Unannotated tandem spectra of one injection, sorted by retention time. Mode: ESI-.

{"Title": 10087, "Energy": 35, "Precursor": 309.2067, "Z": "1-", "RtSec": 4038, "mz_array": [291.208,171.125,251.244,233.154,237.241,247.227,221.177,185.060,219.180,137.087,273.290,265.331,229.130,195.149], "intensity_array": [1000,297,214,43,40,27,26,23,23,18,15,13,12,11]}

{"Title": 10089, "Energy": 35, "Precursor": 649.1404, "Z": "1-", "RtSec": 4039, "mz_array": [605.972,604.325,606.575,631.599,465.224,632.308,589.699,459.323,572.237,552.499,477.275,304.189,588.378,466.430,532.006,368.400,613.069,487.268], "intensity_array": [1000,371,368,190,167,139,101,89,81,78,71,69,61,59,56,56,55,54]}

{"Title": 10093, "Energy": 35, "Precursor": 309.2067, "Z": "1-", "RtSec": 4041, "mz_array": [291.223,171.026,251.229,233.215,137.052,185.156,221.078,273.288,219.099,229.155,247.191], "intensity_array": [1000,283,157,49,25,24,20,20,19,18,13]}

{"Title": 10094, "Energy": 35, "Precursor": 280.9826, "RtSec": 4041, "mz_array": [263.231,265.071,234.869,237.006,197.223,221.264,247.287,160.961,167.191,169.172,182.826,208.976,207.071,236.235,249.150,179.148,200.955,202.243], "intensity_array": [1000,458,425,301,77,69,62,52,39,36,30,29,27,26,19,19,17,11]}

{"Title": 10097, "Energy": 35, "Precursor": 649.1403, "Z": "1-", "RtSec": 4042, "mz_array": [606.286,465.227,462.306,614.325,627.919,589.565,631.129,585.604,604.483,603.773,549.405,632.489,565.549,625.772,432.378,212.992,586.911,341.268], "intensity_array": [1000,324,140,87,85,81,76,57,52,51,41,41,40,37,36,36,33,28]}

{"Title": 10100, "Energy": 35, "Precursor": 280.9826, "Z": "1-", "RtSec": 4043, "mz_array": [263.174,265.126,237.096,235.005,219.094,96.909,245.191,169.093,143.045,261.150,182.916,152.947,253.069,207.933,221.243,204.981,106.915,197.017], "intensity_array": [1000,517,475,241,139,137,113,103,90,71,68,67,65,52,48,40,36,34]}

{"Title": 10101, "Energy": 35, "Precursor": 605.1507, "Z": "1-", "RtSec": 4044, "mz_array": [269.080,563.343,545.184,473.167,586.263,587.313,443.239,311.012,447.038,560.303,559.124,542.344,419.339,455.141,568.834,561.537,537.667,572.775], "intensity_array": [1000,769,360,343,51,40,37,36,34,31,25,22,20,20,20,20,16,15]}

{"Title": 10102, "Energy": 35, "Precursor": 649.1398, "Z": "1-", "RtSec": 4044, "mz_array": [606.271,605.392,604.317,557.786,483.744,631.226,465.516,559.795,613.393,551.601,337.184,632.178,614.628,576.303,575.202,313.147,389.019,409.702], "intensity_array": [1000,226,203,112,84,80,79,76,72,60,53,51,48,46,43,43,40,39]}

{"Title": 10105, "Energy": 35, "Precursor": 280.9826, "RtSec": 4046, "mz_array": [263.130,237.085,265.058,234.946,219.048,142.909,245.158,167.210,253.191,125.134,127.114,211.207,96.940,162.872,197.117,108.871,189.117,227.112], "intensity_array": [1000,421,400,274,157,107,94,68,60,57,54,54,50,43,39,38,38,32]}

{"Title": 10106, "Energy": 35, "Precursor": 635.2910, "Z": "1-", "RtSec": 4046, "mz_array": [275.074,299.180,359.375,257.108,593.160,591.118,617.037,575.167,274.023,284.190,603.305,309.024,463.541,589.195,212.961,328.147,605.881,599.314], "intensity_array": [1000,584,243,179,158,132,125,105,89,63,53,52,42,34,34,26,26,23]}

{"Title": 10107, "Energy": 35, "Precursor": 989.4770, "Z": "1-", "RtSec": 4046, "mz_array": [309.086,971.444,966.662,551.317,957.365,703.981,927.742,881.013,547.781,545.170,882.129,859.221,291.048,612.368,855.342,955.650,658.612,809.483], "intensity_array": [1000,178,162,108,104,80,74,66,62,56,52,51,42,37,31,28,25,20]}

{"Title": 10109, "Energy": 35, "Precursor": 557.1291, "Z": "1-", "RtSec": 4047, "mz_array": [514.249,472.254,462.003,539.900,473.859,366.888,536.871,530.628,516.805,529.572,300.090,442.273,187.967,402.178,443.236,361.285,538.045,399.331], "intensity_array": [1000,70,43,37,33,31,27,26,24,15,15,15,14,14,13,13,13,12]}

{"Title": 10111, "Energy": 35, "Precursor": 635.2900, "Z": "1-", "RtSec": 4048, "mz_array": [275.158,299.215,257.055,575.219,359.369,213.165,593.319,617.365,284.235,563.070,309.119,591.271,599.628,589.354,503.307,559.216,463.195,588.243], "intensity_array": [1000,548,251,206,160,119,112,93,88,86,81,77,74,66,64,55,49,43]}

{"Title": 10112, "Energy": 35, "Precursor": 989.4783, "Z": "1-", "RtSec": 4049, "mz_array": [309.206,971.281,927.799,308.143,659.167,945.173,290.982,658.389,787.462,914.637,957.579,941.119,854.885,545.531,928.452,889.357,793.322,904.891], "intensity_array": [1000,530,385,248,203,199,186,154,142,141,130,129,115,107,101,96,90,63]}

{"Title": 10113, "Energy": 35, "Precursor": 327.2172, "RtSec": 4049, "mz_array": [309.267,201.159,291.265,171.164,197.162,157.071,213.162,283.138,183.144,199.220,209.064,267.312,185.002,281.164,246.966,243.131,307.074,169.125], "intensity_array": [1000,825,413,321,166,160,143,125,84,73,52,44,38,38,35,33,31,28]}

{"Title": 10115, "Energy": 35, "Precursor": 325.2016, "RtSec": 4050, "mz_array": [307.290,289.267,209.196,197.134,211.181,201.152,171.074,223.163,241.133,263.231,235.239,213.143,162.985,182.996,239.190,221.132,205.098,271.242], "intensity_array": [1000,292,289,252,165,145,141,139,134,128,107,92,91,89,87,80,79,73]}

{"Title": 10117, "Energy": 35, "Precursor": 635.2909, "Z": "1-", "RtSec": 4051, "mz_array": [275.127,299.138,257.023,359.435,617.259,593.318,284.153,309.343,591.599,575.223,563.548,609.999,561.025,626.078,473.347,553.376,481.053,274.111], "intensity_array": [1000,437,335,318,210,147,122,80,79,79,67,52,37,36,33,30,29,29]}

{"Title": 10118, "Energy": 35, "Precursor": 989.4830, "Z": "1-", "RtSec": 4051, "mz_array": [309.113,945.165,971.444,939.156,801.054,431.309,927.768,629.622,957.320,545.404,943.757,645.705,435.133,945.814,915.252,969.484,859.190,961.660], "intensity_array": [1000,166,102,96,62,59,56,53,50,38,38,26,26,25,22,20,18,17]}

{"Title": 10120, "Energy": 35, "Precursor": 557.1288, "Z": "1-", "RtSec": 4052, "mz_array": [514.297,472.140,513.332,462.202,529.857,330.239,414.419,257.188,549.469,539.924,526.302,512.144,341.014,267.087,537.327,306.896,422.160,276.298], "intensity_array": [1000,138,127,62,51,40,37,34,32,31,29,23,22,20,17,15,14,13]}

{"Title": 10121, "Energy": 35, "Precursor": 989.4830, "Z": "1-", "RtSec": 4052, "mz_array": [309.202,972.266,928.511,336.229,946.205,918.188,720.141,870.366,874.634,987.834,943.997,971.003,292.224], "intensity_array": [1000,649,562,330,255,230,166,118,118,84,81,42,31]}

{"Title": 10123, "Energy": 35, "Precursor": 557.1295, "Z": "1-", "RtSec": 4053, "mz_array": [513.190,471.282,539.186,349.172,469.057,473.190], "intensity_array": [1000,41,26,16,13,10]}

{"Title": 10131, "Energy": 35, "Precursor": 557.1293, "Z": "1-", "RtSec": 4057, "mz_array": [513.193,471.204,539.446,429.298,511.243,473.091], "intensity_array": [1000,49,29,19,15,14]}

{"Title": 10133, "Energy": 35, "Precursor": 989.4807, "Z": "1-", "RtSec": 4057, "mz_array": [309.153,972.880,975.393,972.041,487.564,566.031,958.564,943.518,902.365,946.108,291.219,928.659,937.742,882.222,856.935], "intensity_array": [1000,492,354,326,164,131,124,99,84,66,59,43,41,25,16]}

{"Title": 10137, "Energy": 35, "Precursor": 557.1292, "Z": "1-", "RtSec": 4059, "mz_array": [513.188,471.301,539.278,456.670,370.681,479.122,359.273,513.851,349.261,469.317], "intensity_array": [1000,39,33,15,14,14,12,11,11,11]}

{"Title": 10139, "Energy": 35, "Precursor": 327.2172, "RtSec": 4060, "mz_array": [291.252,201.093,309.276,171.147,197.063,157.079,229.222,185.173,265.254,213.033,299.241,180.841,283.306,273.202,249.301,199.107,263.055,250.225], "intensity_array": [1000,905,814,409,219,209,129,123,118,116,100,90,90,78,76,72,69,63]}

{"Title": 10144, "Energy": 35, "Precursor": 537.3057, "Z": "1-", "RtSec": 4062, "mz_array": [231.081,519.374,359.204,373.375,491.266,501.178,229.212,449.090,477.267,518.512,216.962,259.194,391.009,493.378,357.047,201.189,351.291,514.771], "intensity_array": [1000,246,91,76,71,70,54,43,30,29,26,24,22,22,20,19,18,17]}

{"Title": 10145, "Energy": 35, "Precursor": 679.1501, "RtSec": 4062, "mz_array": [635.205,661.308,471.575,632.605,603.247,647.104,447.307,619.663,660.280,633.508,584.892,649.201,301.170,330.148,563.091,611.472,561.540,637.330], "intensity_array": [1000,88,46,44,36,35,34,33,33,31,31,30,29,28,20,19,17,17]}

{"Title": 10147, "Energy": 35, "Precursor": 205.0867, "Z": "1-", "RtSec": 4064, "mz_array": [161.068,132.053,148.024,187.027,177.115,161.966], "intensity_array": [1000,111,61,34,15,10]}

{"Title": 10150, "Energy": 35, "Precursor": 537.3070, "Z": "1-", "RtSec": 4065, "mz_array": [231.114,519.319,359.423,167.063,477.344,217.205,501.422,229.076,259.074,520.434,440.949,449.717,491.333,341.142,351.295,535.323,373.186,391.361], "intensity_array": [1000,278,84,57,52,49,49,45,34,32,31,31,30,28,27,24,23,22]}

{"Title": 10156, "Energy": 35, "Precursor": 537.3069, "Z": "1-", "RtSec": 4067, "mz_array": [231.191,519.389,391.359,359.345,229.226,501.578,493.282,449.245,507.918,477.507,491.386,500.782,528.220,329.385,203.171,475.404,191.050,522.261], "intensity_array": [1000,209,60,55,39,38,35,32,29,26,25,24,21,19,17,14,13,12]}

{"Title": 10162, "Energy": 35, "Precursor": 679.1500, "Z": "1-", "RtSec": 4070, "mz_array": [635.207,661.337,632.813,533.203,603.517,643.061,617.313,646.376,647.188,649.279,451.187,605.499,306.355,633.814,514.484,322.190,574.383,590.252], "intensity_array": [1000,102,75,53,51,43,39,36,36,26,25,22,20,20,20,19,19,19]}

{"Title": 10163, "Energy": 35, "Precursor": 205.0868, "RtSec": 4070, "mz_array": [161.079,132.093,186.997,158.883,149.043,161.937,147.811,177.014,124.956], "intensity_array": [1000,143,71,46,41,33,23,21,11]}

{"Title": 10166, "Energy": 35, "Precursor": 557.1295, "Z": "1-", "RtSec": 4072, "mz_array": [514.177,350.198,462.309,511.714,468.159,498.318,472.651,257.275,512.366,539.794,279.046,246.846,453.389,255.291,480.699,527.034,485.529,366.158], "intensity_array": [1000,52,52,39,35,33,29,27,24,24,23,21,20,18,16,14,12,11]}

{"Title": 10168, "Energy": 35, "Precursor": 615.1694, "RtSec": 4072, "mz_array": [469.165,471.186,427.315,553.223,596.752,307.290,571.195,597.503,513.116,569.036,255.219,577.578,451.304,425.310,373.363,325.185,450.409,243.045], "intensity_array": [1000,656,314,288,266,207,199,177,164,153,119,94,91,77,75,73,70,67]}

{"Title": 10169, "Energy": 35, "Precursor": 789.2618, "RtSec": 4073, "mz_array": [458.333,440.521,457.156,745.876,742.350,692.671,766.820,743.578,721.262,658.387,731.521,456.187,730.169,759.635,725.630,675.474,489.231,750.594], "intensity_array": [1000,648,587,576,559,518,510,481,393,390,382,373,363,286,271,269,263,236]}

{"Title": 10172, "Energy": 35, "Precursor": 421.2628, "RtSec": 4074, "mz_array": [357.367,375.037,403.109,339.397,325.371,377.241,152.822,349.273,361.139,407.323,337.254,263.115,291.259,393.005,375.909,210.909,385.257,393.701], "intensity_array": [1000,961,509,360,274,215,201,172,132,130,108,108,98,83,83,80,64,56]}

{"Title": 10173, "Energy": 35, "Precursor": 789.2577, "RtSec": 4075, "mz_array": [457.480,458.334,742.720,771.360,644.818,752.546,685.308,745.422,426.898,675.524,697.734,743.653,772.144,593.553,703.157,662.736,733.004,412.233], "intensity_array": [1000,552,500,380,312,280,280,250,231,222,218,201,189,189,149,136,109,104]}

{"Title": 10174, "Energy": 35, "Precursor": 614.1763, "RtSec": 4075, "mz_array": [570.647,553.668,224.826,309.380,592.581,383.240,600.061,502.327,589.420,295.317,567.589,398.462,257.113,517.278,568.369,569.582,454.066,534.092], "intensity_array": [1000,678,522,502,465,426,416,346,330,318,304,251,240,232,213,175,157,153]}

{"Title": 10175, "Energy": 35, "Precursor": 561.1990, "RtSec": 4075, "mz_array": [543.405,515.121,517.438,293.226,524.260,501.342,546.210,261.253,268.997,465.280,493.447,525.643,503.365,507.350,309.168,424.214,461.228,427.083], "intensity_array": [1000,854,837,665,562,449,421,359,307,301,264,195,189,188,176,169,153,132]}

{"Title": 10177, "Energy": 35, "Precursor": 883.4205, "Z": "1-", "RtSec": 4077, "mz_array": [866.063,651.312,839.179,655.391,829.504,607.447,653.423,865.118,703.575,673.463,861.678,707.077,864.008,739.664,795.564,749.256,808.383,605.369], "intensity_array": [1000,950,820,807,709,648,489,463,450,419,396,346,305,303,287,264,246,238]}

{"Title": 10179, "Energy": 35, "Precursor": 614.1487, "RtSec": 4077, "mz_array": [595.586,296.203,524.195,316.885,431.369,596.625,581.420,225.192,449.448,597.933,530.548,568.539,570.412,507.651,578.324,567.495,584.210,551.487], "intensity_array": [1000,486,350,319,318,262,246,246,233,206,201,199,183,179,179,177,165,161]}

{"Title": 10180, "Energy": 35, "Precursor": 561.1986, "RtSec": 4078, "mz_array": [515.293,543.130,501.563,517.332,514.282,546.287,491.018,456.011,301.312,533.214,433.271,499.830,375.122,419.491,497.253,415.039,469.702,425.115], "intensity_array": [1000,501,346,346,273,223,191,161,154,130,114,92,90,89,82,80,74,67]}

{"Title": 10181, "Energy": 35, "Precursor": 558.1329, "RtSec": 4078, "mz_array": [514.161,513.351,522.201,462.478,471.954,303.244,525.395,539.418,540.410,511.114,529.458,326.384,472.568,373.347,496.347,514.796,227.969,257.082], "intensity_array": [1000,245,85,83,35,33,29,29,28,27,25,21,20,19,18,17,17,15]}

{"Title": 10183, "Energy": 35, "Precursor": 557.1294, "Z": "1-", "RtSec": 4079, "mz_array": [513.217,471.332,341.247,325.111,274.973,349.247,391.214,450.768,539.221], "intensity_array": [1000,40,17,15,13,13,12,11,10]}

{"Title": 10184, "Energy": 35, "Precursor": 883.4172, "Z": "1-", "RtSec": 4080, "mz_array": [769.613,861.153,561.339,811.372,547.446,865.670,831.960,708.823,805.497,556.877,794.677,749.484,737.395,551.189,677.252,456.355,563.248,619.335], "intensity_array": [1000,543,540,540,384,343,329,327,315,315,291,282,280,271,271,258,234,183]}

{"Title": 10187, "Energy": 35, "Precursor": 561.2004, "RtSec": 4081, "mz_array": [515.020,283.027,315.291,543.591,491.407,476.944,185.057,457.362,516.839,541.028,529.634,542.818,498.261,227.182,461.280,465.557,470.458,476.158], "intensity_array": [1000,817,586,419,382,378,370,360,329,306,247,241,225,204,183,173,165,155]}

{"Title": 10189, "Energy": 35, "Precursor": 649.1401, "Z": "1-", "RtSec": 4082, "mz_array": [605.352,465.280,616.278,617.423,602.930,590.573,631.664,630.954,321.043,586.175,562.710,564.852,497.526,415.399,329.195,541.365,490.824,600.977], "intensity_array": [1000,69,59,52,46,46,39,33,27,27,27,25,24,22,20,18,17,16]}

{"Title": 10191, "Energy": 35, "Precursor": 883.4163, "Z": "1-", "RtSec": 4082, "mz_array": [865.395,831.368,713.126,617.470,782.350,473.055,860.793,564.442,751.161,673.274,576.744,600.429,817.555,851.788,546.344,575.630,693.582,717.117], "intensity_array": [1000,499,446,406,398,386,354,257,250,209,202,191,171,153,112,83,76,75]}

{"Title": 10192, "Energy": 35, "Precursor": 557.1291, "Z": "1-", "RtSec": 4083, "mz_array": [513.132,471.147,257.210,538.417,512.479,464.237,349.256,514.475], "intensity_array": [1000,32,23,23,15,14,13,12]}

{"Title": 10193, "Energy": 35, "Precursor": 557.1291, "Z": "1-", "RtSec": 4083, "mz_array": [514.283,539.868,237.201,540.475,512.326,473.253,325.173,368.241,328.985,472.332,522.050,462.909,529.799,533.154,373.388,271.132,543.332,522.784], "intensity_array": [1000,94,31,27,25,23,20,20,17,16,16,15,15,13,12,11,11,10]}

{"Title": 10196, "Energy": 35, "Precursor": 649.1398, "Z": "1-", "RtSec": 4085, "mz_array": [605.285,630.812,612.956,631.589,465.187,616.420,255.051,614.488,571.943,603.495,573.249,307.176,531.492,483.548,549.357,602.520,561.404,629.840], "intensity_array": [1000,59,58,47,45,43,34,28,18,15,14,13,13,13,12,12,12,12]}

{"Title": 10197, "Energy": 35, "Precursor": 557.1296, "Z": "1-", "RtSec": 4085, "mz_array": [513.195,471.299,349.070,163.017,468.736,495.343,538.947,513.900,519.214,411.171], "intensity_array": [1000,60,34,18,17,17,16,15,13,12]}

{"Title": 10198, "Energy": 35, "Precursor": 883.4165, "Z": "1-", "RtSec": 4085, "mz_array": [839.403,791.419,866.249,865.395,828.442,648.284,634.369,471.284,821.303,343.424,715.695,837.803,548.099,566.453,841.105,862.054,813.143,662.259], "intensity_array": [1000,778,744,642,609,494,456,417,379,368,355,299,293,248,216,192,186,174]}

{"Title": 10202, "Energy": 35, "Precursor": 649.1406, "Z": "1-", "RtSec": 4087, "mz_array": [605.298,630.954,465.315,604.002,617.493,602.496,337.012,562.250,606.408,564.947,616.383,457.529,329.374,488.878,492.531,269.245,619.612,509.202], "intensity_array": [1000,53,52,40,39,35,31,29,28,24,19,18,18,18,17,16,16,15]}

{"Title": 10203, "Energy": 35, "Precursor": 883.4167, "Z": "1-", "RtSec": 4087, "mz_array": [814.377,601.711,564.409,840.145,782.222,838.698,866.149,709.289,789.392,799.772,418.987,681.615,673.731,674.404,720.194,744.674], "intensity_array": [1000,751,549,499,419,412,412,302,294,255,214,208,189,159,152,80]}

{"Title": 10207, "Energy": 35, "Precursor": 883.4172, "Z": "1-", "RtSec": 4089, "mz_array": [840.721,599.387,488.365,820.891,837.730,762.250,854.947,765.044,273.314,852.418,674.385,742.645,548.372,564.385,363.419,386.078,471.321,571.446], "intensity_array": [1000,519,437,328,320,276,202,183,176,171,165,163,156,150,131,131,131,118]}

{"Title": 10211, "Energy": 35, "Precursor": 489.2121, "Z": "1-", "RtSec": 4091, "mz_array": [454.245,443.196,401.312,471.079,440.367,445.158,448.130,453.248,405.043,470.131,469.357,462.265,447.043,397.192,329.406,255.162,342.269,373.357], "intensity_array": [1000,503,381,316,267,223,215,209,192,184,177,165,165,152,121,115,93,91]}

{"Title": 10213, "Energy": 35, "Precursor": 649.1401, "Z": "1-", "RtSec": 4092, "mz_array": [606.242,465.208,604.435,632.345,466.429,587.128,553.680,617.372,631.246,327.253,329.225,573.404,274.993,369.091,475.300,588.311,591.700,557.961], "intensity_array": [1000,365,334,280,191,159,129,93,83,80,76,71,65,60,57,53,48,47]}

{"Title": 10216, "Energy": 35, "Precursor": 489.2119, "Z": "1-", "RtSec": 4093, "mz_array": [443.189,454.272,445.259,465.990,471.306,251.184,405.056,381.206,467.460,361.113,452.307,472.386,317.102,226.947,427.229,431.041,444.542,425.165], "intensity_array": [1000,933,519,324,252,182,166,160,160,147,128,114,110,105,100,85,84,84]}

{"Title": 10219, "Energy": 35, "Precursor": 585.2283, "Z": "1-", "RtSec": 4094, "mz_array": [541.250,287.158,241.173,567.357,497.378,297.213,499.129], "intensity_array": [1000,149,91,15,12,11,11]}

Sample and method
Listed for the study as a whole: Petroselinum crispum, blank sample
Instrument: LTQ-FT (Thermo Fisher Scientific)
Run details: tissue: shoot; cultivar: Paramount; organism: Petroselinum crispum; treatment: cultivation shelf grown, 15N labeled
Dataset: LC-MS analysis of parsley
Repository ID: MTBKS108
